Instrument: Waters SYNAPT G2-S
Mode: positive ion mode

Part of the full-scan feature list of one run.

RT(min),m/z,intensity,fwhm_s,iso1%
8.20,325.198,1.1e3,20,-
8.20,261.143,2.9e2,56,-
8.20,373.221,2.6e2,41,-
8.28,315.195,1.9e3,20,-
8.28,321.203,1.1e3,20,-
8.28,249.183,9.7e2,44,24
8.28,124.965,9.5e2,112,-
8.28,282.221,7.9e2,20,-
8.28,193.131,3.6e2,44,-
8.28,102.955,3.2e2,35,-
8.28,132.056,2.9e2,84,-
8.28,258.148,2.2e2,20,-
8.28,107.060,1.4e2,23,-
8.33,141.983,1.1e3,154,-
8.33,329.207,5.5e2,56,-
8.33,221.077,3.9e2,28,-
8.33,337.198,2.4e2,36,-
8.33,195.087,1.9e2,41,-
8.41,293.209,6.5e2,76,-
8.41,291.192,5.0e2,44,-
8.41,161.096,3.9e2,48,-
8.41,156.042,3.7e2,116,-
8.41,291.159,2.9e2,28,-
8.41,262.112,2.8e2,73,-
8.41,179.106,2.6e2,31,-
8.47,263.198,1.2e3,28,-
8.47,360.362,1.1e3,23,-
8.47,383.309,4.0e2,25,-
8.47,279.231,2.9e2,28,-
8.47,195.123,2.7e2,32,-
8.47,137.133,1.6e2,40,-
8.55,163.075,1.5e3,20,-
8.55,379.245,6.1e2,15,-
8.55,311.125,4.0e2,73,-
8.55,150.103,2.7e2,28,-
8.61,313.235,2.2e3,16,-
8.61,395.238,1.5e3,25,-
8.61,503.353,1.3e3,20,-
8.61,561.358,6.7e2,15,-
8.61,282.280,6.7e2,12,-
8.61,508.384,4.8e2,20,-
8.61,220.109,4.5e2,36,-
8.61,285.206,2.8e2,28,-
8.66,281.172,1.4e3,23,-
8.66,181.072,4.4e2,60,-
8.66,305.207,2.6e2,32,-
8.66,139.087,2.4e2,16,-
8.74,277.214,1.7e3,25,-
8.74,397.324,4.4e2,12,-
8.74,331.210,3.9e2,41,-
8.74,104.071,3.5e2,84,-
8.74,295.167,2.6e2,25,-
8.80,317.208,6.2e2,28,-
8.88,295.188,1.0e3,20,-
8.94,283.224,1.8e3,20,-
8.94,327.250,1.8e3,16,-
8.94,311.218,1.5e3,20,-
8.94,550.430,1.2e3,28,48
8.94,226.159,7.6e2,48,-
8.94,242.924,4.2e2,32,-
8.94,349.237,3.9e2,33,-
9.02,291.229,1.6e3,32,-
9.02,321.240,8.7e2,45,-
9.02,271.153,7.0e2,40,-
9.02,634.878,5.3e2,64,-
9.02,319.225,5.1e2,20,-
9.02,227.126,5.1e2,33,-
9.02,577.514,3.1e2,33,-
9.02,280.096,2.7e2,104,-
9.08,363.249,1.7e3,16,-
9.08,346.788,3.1e2,53,-
9.08,339.158,3.0e2,56,-
9.08,378.822,2.4e2,69,-
9.08,303.142,2.2e2,40,-
9.13,399.213,8.8e2,35,-
9.13,315.228,7.2e2,25,-
9.13,536.163,7.1e2,28,-
9.13,300.885,4.8e2,36,-
9.13,399.249,2.6e2,35,-
9.13,423.269,2.6e2,28,-
9.13,442.303,1.8e2,40,-
9.21,305.244,1.5e3,16,29
9.21,307.223,7.3e2,20,-
9.21,207.110,5.1e2,71,-
9.21,322.866,4.6e2,76,-
9.21,376.319,3.5e2,41,-
9.21,221.115,3.1e2,108,-
9.21,347.255,2.9e2,60,-
9.21,325.237,2.8e2,36,-
9.27,561.394,2.2e3,16,-
9.27,345.241,5.4e2,45,-
9.27,541.118,5.2e2,28,-
9.27,136.049,5.2e2,84,-
9.27,537.163,4.8e2,23,-
9.27,329.192,3.9e2,77,-
9.27,692.830,3.5e2,159,-
9.27,373.217,3.1e2,65,-
9.27,290.075,2.9e2,36,-
9.27,161.108,2.3e2,51,-
9.35,187.126,9.6e2,119,-
9.35,200.862,6.2e2,68,-
9.35,220.112,6.1e2,76,-
9.35,125.107,5.8e2,23,-
9.35,545.398,4.9e2,20,-
9.35,201.111,4.7e2,28,-
9.35,313.162,4.0e2,97,-
9.35,178.134,3.5e2,147,-
9.35,368.869,2.9e2,89,-
9.35,134.071,2.6e2,35,-
9.35,308.906,2.3e2,23,-
9.35,223.093,1.9e2,36,-
9.41,103.956,1.8e3,131,-
9.41,171.149,1.7e3,81,-
9.41,261.131,1.2e3,123,-
9.41,236.167,1.1e3,40,-
9.41,252.876,1.1e3,71,-
9.41,199.181,9.7e2,99,-
9.41,566.887,7.7e2,40,-
9.41,498.899,7.1e2,87,-
9.41,319.259,5.8e2,28,-
9.41,429.242,5.7e2,48,-
9.41,128.953,5.3e2,60,-
9.41,224.030,5.2e2,56,-
9.41,242.846,5.2e2,60,-
9.41,185.889,5.1e2,44,-
9.41,388.850,4.8e2,60,-
9.41,351.253,4.3e2,28,-
9.41,378.897,4.1e2,48,-
9.41,349.181,4.1e2,91,-
9.41,244.844,3.8e2,33,-
9.41,663.465,3.7e2,32,-
9.41,235.167,3.7e2,91,-
9.41,161.019,3.6e2,28,-
9.41,304.301,3.3e2,48,-
9.41,165.139,2.8e2,28,-
9.41,155.155,2.6e2,23,-
9.41,191.103,2.5e2,67,-
9.41,277.103,2.3e2,25,-
9.41,153.066,1.8e2,33,-
9.41,582.861,1.8e2,41,-
9.49,373.234,2.0e3,15,-
9.49,430.913,1.9e3,59,-
9.49,301.075,1.4e3,87,-
9.49,327.229,1.0e3,20,-
9.49,245.100,9.8e2,202,-
9.49,185.115,9.5e2,103,-
9.49,420.883,9.4e2,51,-
9.49,271.188,9.2e2,107,-
9.49,105.954,9.1e2,135,-
9.49,233.078,8.4e2,40,-
9.49,114.066,8.3e2,80,-
9.49,428.248,6.4e2,20,-
9.49,138.055,6.2e2,104,-
9.49,270.977,5.7e2,96,-
9.49,317.135,5.5e2,96,-
9.49,251.126,5.0e2,96,-
9.49,109.076,4.9e2,87,-
9.49,235.131,4.2e2,48,-
9.49,317.207,3.5e2,39,-
9.49,310.834,3.4e2,60,-
9.49,150.091,3.3e2,202,-
9.49,249.146,3.3e2,266,-
9.49,329.209,3.2e2,56,-
9.49,308.206,3.1e2,96,-
9.49,279.157,3.0e2,136,-
9.49,375.215,3.0e2,64,-
9.49,265.139,2.8e2,68,-
9.49,336.838,2.6e2,48,-
9.49,264.928,2.5e2,64,-
9.49,443.305,2.3e2,23,-
9.49,415.277,1.8e2,36,-
9.54,425.287,2.2e3,33,-
9.54,531.384,1.3e3,36,-
9.54,487.359,1.0e3,36,-
9.54,271.152,9.1e2,87,-
9.54,241.178,6.0e2,48,-
9.54,285.130,5.9e2,111,-
9.54,256.261,5.6e2,53,-
9.54,702.858,5.2e2,100,-
9.54,268.851,4.5e2,39,-
9.54,137.071,3.4e2,73,-
9.54,442.297,3.3e2,104,-
9.54,556.859,3.3e2,64,-
9.54,354.893,2.6e2,51,-
9.54,263.197,2.3e2,31,-
9.60,257.136,1.4e3,253,-
9.60,360.243,1.4e3,128,-
9.60,320.862,9.4e2,48,-
9.60,339.252,6.9e2,33,-
9.60,350.251,4.7e2,52,-
9.60,259.115,4.4e2,103,-
9.60,329.229,4.3e2,48,-
9.60,151.098,3.5e2,68,-
9.60,351.154,3.4e2,43,-
9.60,457.289,3.0e2,28,-
9.60,289.127,2.8e2,36,-
9.60,267.158,2.4e2,48,-
9.60,135.091,2.1e2,52,-
9.68,213.146,1.0e3,51,-
9.68,293.172,7.0e2,159,-
